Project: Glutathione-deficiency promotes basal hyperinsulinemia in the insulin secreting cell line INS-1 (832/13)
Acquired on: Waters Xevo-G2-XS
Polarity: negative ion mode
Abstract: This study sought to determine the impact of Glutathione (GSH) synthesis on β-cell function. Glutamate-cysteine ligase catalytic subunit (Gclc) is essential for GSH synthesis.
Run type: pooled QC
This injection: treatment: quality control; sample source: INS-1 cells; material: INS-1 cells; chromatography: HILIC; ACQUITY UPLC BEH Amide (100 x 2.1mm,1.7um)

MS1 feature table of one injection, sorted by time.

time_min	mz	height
6.15	270.066	4.3e4
6.15	374.085	7.7e3
6.15	237.090	8.7e4
6.15	182.022	2.3e4
6.15	180.060	1.3e4
6.15	479.120	6.3e3
6.15	366.113	6.0e3
6.15	221.013	5.2e3
6.16	239.078	4.3e4
6.16	367.106	1.7e4
6.16	161.045	1.6e4
6.16	506.134	8.7e3
6.17	225.058	6.0e3
6.18	658.196	4.2e4
6.18	382.098	1.2e4
6.18	427.109	1.0e4
6.18	558.181	8.6e3
6.18	391.100	8.2e3
6.18	555.179	5.6e3
6.18	299.025	2.8e4
6.18	517.139	1.7e4
6.18	597.191	8.1e3
6.18	615.188	6.5e3
6.19	556.164	1.1e4
6.19	1181.971	5.7e3
6.19	418.101	1.7e4
6.20	214.315	6.8e4
6.20	903.168	2.5e4
6.20	296.051	1.8e4
6.20	495.159	1.1e4
6.20	508.141	6.3e3
6.20	925.162	7.9e4
6.20	688.123	7.4e4
6.20	78.957	3.6e4
6.20	1162.204	3.5e4
6.20	152.994	2.6e4
6.20	140.011	2.0e4
6.20	451.300	1.2e4
6.20	442.170	1.1e4
6.20	1140.207	6.4e3
6.21	227.112	5.2e3
6.21	621.219	7.8e3
6.21	719.258	5.8e3
6.21	648.221	5.3e3
6.22	431.585	8.7e3
6.22	299.025	3.1e4
6.22	474.129	1.5e4
6.23	909.380	2.3e4
6.23	484.142	7.5e3
6.23	931.361	7.2e3
6.23	511.214	2.2e4
6.23	507.102	1.9e4
6.23	454.184	1.3e4
6.23	427.108	8.7e3
6.23	382.100	7.4e3
6.23	391.096	6.7e3
6.24	274.177	3.4e4
6.24	94.979	9.9e3
6.24	359.153	9.0e3
6.25	256.060	5.6e3
6.25	117.017	4.0e4
6.25	376.101	2.9e4
6.25	121.031	1.2e4
6.25	436.229	6.6e3
6.26	473.115	6.9e3
6.26	256.057	5.8e3
6.27	495.146	7.2e3
6.27	321.053	6.9e3
6.27	496.157	5.2e3
6.28	236.076	1.9e4
6.28	172.956	1.8e4
6.28	116.034	1.4e4
6.28	196.993	6.6e3
6.29	567.201	6.0e4
6.29	566.195	1.5e4
6.29	628.332	7.6e3
6.29	588.230	6.9e3
6.30	519.212	5.5e3
6.30	440.162	5.3e3
6.30	470.191	5.2e3
6.30	188.055	3.3e4
6.30	589.233	3.0e4
6.30	390.120	1.3e4
6.30	520.217	1.2e4
6.30	441.163	8.3e3
6.31	590.241	8.3e4
6.31	415.142	8.1e4
6.31	499.216	7.6e4
6.31	399.154	5.6e4
6.31	388.123	4.6e4
6.31	498.214	4.0e4
6.31	398.149	3.0e4
6.31	391.123	2.5e4
6.31	414.138	1.7e4
6.31	571.239	1.4e4
6.31	508.218	1.1e4
6.31	497.209	9.0e3
6.31	570.230	8.8e3
6.31	507.215	7.6e3
6.31	217.082	8.8e4
